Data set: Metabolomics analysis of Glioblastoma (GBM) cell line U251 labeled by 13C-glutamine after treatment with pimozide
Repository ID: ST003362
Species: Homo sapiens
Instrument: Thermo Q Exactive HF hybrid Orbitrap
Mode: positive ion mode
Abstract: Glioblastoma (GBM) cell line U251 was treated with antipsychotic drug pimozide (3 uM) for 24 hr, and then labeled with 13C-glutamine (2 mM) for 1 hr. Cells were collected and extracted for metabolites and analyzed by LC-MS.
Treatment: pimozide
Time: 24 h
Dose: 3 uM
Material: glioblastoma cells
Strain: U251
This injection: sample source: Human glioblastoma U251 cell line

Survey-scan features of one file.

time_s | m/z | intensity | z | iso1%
271 | 345.129 | 1.7e5 | - | -
271 | 432.279 | 1.8e5 | - | -
271 | 344.226 | 2.0e5 | - | -
271 | 435.161 | 1.9e5 | - | -
272 | 361.125 | 2.2e5 | - | -
272 | 104.408 | 1.8e5 | - | -
272 | 341.156 | 1.6e5 | - | -
272 | 106.114 | 1.7e5 | - | -
273 | 810.593 | 2.4e5 | 1 | 43
273 | 88.112 | 1.1e6 | - | -
274 | 808.579 | 2.5e5 | - | -
274 | 243.206 | 1.6e5 | - | -
274 | 214.987 | 1.9e5 | - | -
274 | 350.216 | 1.5e5 | - | -
274 | 306.190 | 1.9e5 | - | -
274 | 809.581 | 1.7e5 | - | -
274 | 117.102 | 1.6e5 | - | -
274 | 247.166 | 1.7e5 | - | -
275 | 410.238 | 2.8e5 | - | -
275 | 338.217 | 1.5e5 | - | -
275 | 132.065 | 1.7e5 | - | -
275 | 784.580 | 4.3e5 | 1 | 61
275 | 782.563 | 3.0e5 | - | -
275 | 746.598 | 1.9e5 | - | -
275 | 718.573 | 2.3e5 | 1 | 44
276 | 757.551 | 1.7e5 | - | -
276 | 426.233 | 3.5e5 | - | -
277 | 730.535 | 6.9e5 | 1 | 42
277 | 756.547 | 2.9e5 | - | -
277 | 746.565 | 2.3e5 | 1 | 46
277 | 334.185 | 2.3e5 | - | -
277 | 484.274 | 2.1e5 | - | -
277 | 120.102 | 1.9e5 | - | -
277 | 428.248 | 1.9e5 | - | -
277 | 772.577 | 1.7e5 | - | -
277 | 279.159 | 1.6e5 | - | -
277 | 348.201 | 1.6e5 | - | -
277 | 783.566 | 1.5e5 | - | -
277 | 408.222 | 1.5e5 | - | -
277 | 156.065 | 1.7e5 | - | -
277 | 304.175 | 1.7e5 | - | -
277 | 324.201 | 2.3e5 | - | -
278 | 203.048 | 7.7e5 | - | -
278 | 734.563 | 7.4e5 | 1 | 41
278 | 220.081 | 1.9e5 | - | -
278 | 101.071 | 2.6e5 | - | -
278 | 704.518 | 2.8e5 | 1 | 48
278 | 706.534 | 7.0e5 | 1 | 41
278 | 124.087 | 6.3e5 | 1 | 7
278 | 509.198 | 1.9e5 | - | -
279 | 488.270 | 4.4e5 | 1 | 31
279 | 283.114 | 1.6e5 | - | -
279 | 128.070 | 3.7e5 | - | -
279 | 493.229 | 2.5e5 | 1 | 25
279 | 168.063 | 4.0e5 | - | -
279 | 100.075 | 3.1e5 | - | -
280 | 146.081 | 3.6e5 | - | -
280 | 500.270 | 2.9e5 | - | -
280 | 309.154 | 2.4e5 | - | -
280 | 111.044 | 2.0e5 | - | -
280 | 505.228 | 1.8e5 | - | -
280 | 403.193 | 2.1e5 | - | -
280 | 246.152 | 2.4e5 | 1 | 17
280 | 285.130 | 1.8e5 | - | -
280 | 287.089 | 1.6e5 | - | -
281 | 271.115 | 2.8e5 | - | -
282 | 305.097 | 2.1e5 | - | -
282 | 345.151 | 3.5e5 | - | -
282 | 329.156 | 3.2e5 | - | -
282 | 354.211 | 2.6e5 | - | -
282 | 366.211 | 2.0e5 | - | -
282 | 551.268 | 1.6e5 | - | -
283 | 546.313 | 2.1e5 | 1 | 28
283 | 625.301 | 2.1e5 | 1 | 29
283 | 558.310 | 1.5e5 | 1 | 40
283 | 520.295 | 1.5e5 | 1 | 31
283 | 125.071 | 7.7e5 | 1 | 7
283 | 352.196 | 4.4e5 | - | -
283 | 579.261 | 2.4e5 | - | -
283 | 576.322 | 2.3e5 | 1 | 27
283 | 583.234 | 2.0e5 | - | -
283 | 567.261 | 4.6e5 | 1 | 26
283 | 398.238 | 2.6e5 | - | -
283 | 492.322 | 1.9e5 | 1 | 35
283 | 472.274 | 1.8e5 | - | -
283 | 132.065 | 3.1e5 | - | -
284 | 574.306 | 8.3e5 | 1 | 23
284 | 632.347 | 3.1e5 | 1 | 34
284 | 699.336 | 2.6e5 | 1 | 29
284 | 650.436 | 2.1e5 | 1 | 32
284 | 586.303 | 1.7e5 | - | -
284 | 90.055 | 1.5e5 | - | -
284 | 169.086 | 4.6e5 | 1 | 12
284 | 620.347 | 3.3e5 | 1 | 31
284 | 641.296 | 3.2e5 | 1 | 29
284 | 396.222 | 1.8e5 | - | -
284 | 588.322 | 1.8e5 | - | -
284 | 708.401 | 1.7e5 | - | -
284 | 502.286 | 1.6e5 | - | -
284 | 692.363 | 1.6e5 | - | -
284 | 264.144 | 1.6e5 | - | -
284 | 752.427 | 1.5e5 | - | -
284 | 444.243 | 1.9e5 | - | -
284 | 364.196 | 1.7e5 | - | -
284 | 181.122 | 1.5e5 | - | -
284 | 694.382 | 6.3e5 | 1 | 32
284 | 575.282 | 4.4e5 | - | -
284 | 706.383 | 4.3e5 | 1 | 36
284 | 650.356 | 4.2e5 | 1 | 29
284 | 204.105 | 4.2e5 | - | -
284 | 113.059 | 3.5e5 | - | -
284 | 164.037 | 2.9e5 | - | -
284 | 109.065 | 2.4e5 | - | -
284 | 594.333 | 2.4e5 | 1 | 27
284 | 206.048 | 2.2e5 | - | -
284 | 125.060 | 2.2e5 | - | -
284 | 157.086 | 2.1e5 | - | -
284 | 250.128 | 2.0e5 | - | -
284 | 220.063 | 1.9e5 | - | -
284 | 660.337 | 1.6e5 | - | -
284 | 460.239 | 1.5e5 | - | -
284 | 456.243 | 1.5e5 | - | -
284 | 123.080 | 1.0e6 | - | -
284 | 97.065 | 9.8e5 | - | -
284 | 710.377 | 9.5e5 | 1 | 30
284 | 648.341 | 9.1e5 | 1 | 30
284 | 99.044 | 5.6e5 | - | -
284 | 768.418 | 5.3e5 | 1 | 31
284 | 111.080 | 5.0e5 | - | -
284 | 115.075 | 4.7e5 | - | -
284 | 722.377 | 4.7e5 | 1 | 33
284 | 414.233 | 4.0e5 | 1 | 32
284 | 183.101 | 3.8e5 | - | -
284 | 592.315 | 3.7e5 | 1 | 33
284 | 95.085 | 3.5e5 | - | -
284 | 724.393 | 3.3e5 | 1 | 33
284 | 780.418 | 3.0e5 | 1 | 37
284 | 139.075 | 3.0e5 | - | -
284 | 141.091 | 2.9e5 | - | -
284 | 131.070 | 2.9e5 | - | -
284 | 153.091 | 2.5e5 | - | -
284 | 518.281 | 2.4e5 | 1 | 47
284 | 662.358 | 2.2e5 | 1 | 34
284 | 842.454 | 2.1e5 | - | -
284 | 155.106 | 2.1e5 | - | -
284 | 400.217 | 2.0e5 | 1 | 43
284 | 121.101 | 2.0e5 | - | -
284 | 165.091 | 1.9e5 | - | -
284 | 655.312 | 1.7e5 | - | -
284 | 179.106 | 1.7e5 | - | -
284 | 668.369 | 1.7e5 | - | -
284 | 782.436 | 1.7e5 | - | -
284 | 773.371 | 1.7e5 | - | -
284 | 766.400 | 1.6e5 | - | -
284 | 826.461 | 1.6e5 | - | -
284 | 534.274 | 1.5e5 | 1 | 51
284 | 101.059 | 3.8e5 | - | -
284 | 278.159 | 3.8e5 | - | -
284 | 137.096 | 2.4e5 | - | -
284 | 171.101 | 2.3e5 | - | -
284 | 715.329 | 2.0e5 | - | -
284 | 796.413 | 1.6e5 | 1 | 44
284 | 736.394 | 1.5e5 | - | -
284 | 208.046 | 5.6e5 | - | -
284 | 340.196 | 4.0e5 | - | -
284 | 784.413 | 2.9e5 | - | -
284 | 572.333 | 1.6e5 | - | -
284 | 462.255 | 1.5e5 | - | -
284 | 550.352 | 1.5e5 | - | -
285 | 474.253 | 1.9e5 | 1 | 35
285 | 478.250 | 1.6e5 | - | -
285 | 703.571 | 1.2e6 | - | -
285 | 705.579 | 1.6e5 | - | -
285 | 190.089 | 8.9e5 | 1 | 9
285 | 205.064 | 1.0e6 | 1 | 9
285 | 704.575 | 5.6e5 | - | -
285 | 701.556 | 4.7e5 | 1 | 47
285 | 675.540 | 4.2e5 | 1 | 39
286 | 260.149 | 1.5e5 | - | -
286 | 136.062 | 8.2e5 | 1 | 7
286 | 61.040 | 6.3e5 | - | -
286 | 331.204 | 7.0e5 | 1 | 28
286 | 63.673 | 1.9e5 | - | -
286 | 176.074 | 1.6e5 | - | -
287 | 299.161 | 1.8e5 | - | -
287 | 98.984 | 1.8e5 | - | -
288 | 149.023 | 3.0e5 | - | -
288 | 219.194 | 2.3e5 | - | -
288 | 98.024 | 3.0e5 | - | -
288 | 493.147 | 2.6e5 | - | -
288 | 90.055 | 6.8e5 | - | -
288 | 278.172 | 5.7e5 | - | -
288 | 296.258 | 3.2e5 | - | -
289 | 327.148 | 7.5e5 | - | -
289 | 483.191 | 6.7e5 | - | -
289 | 469.196 | 2.6e5 | - | -
289 | 480.344 | 2.4e5 | - | -
289 | 172.133 | 3.3e5 | - | -
289 | 260.148 | 2.2e5 | - | -
289 | 109.101 | 2.4e5 | - | -
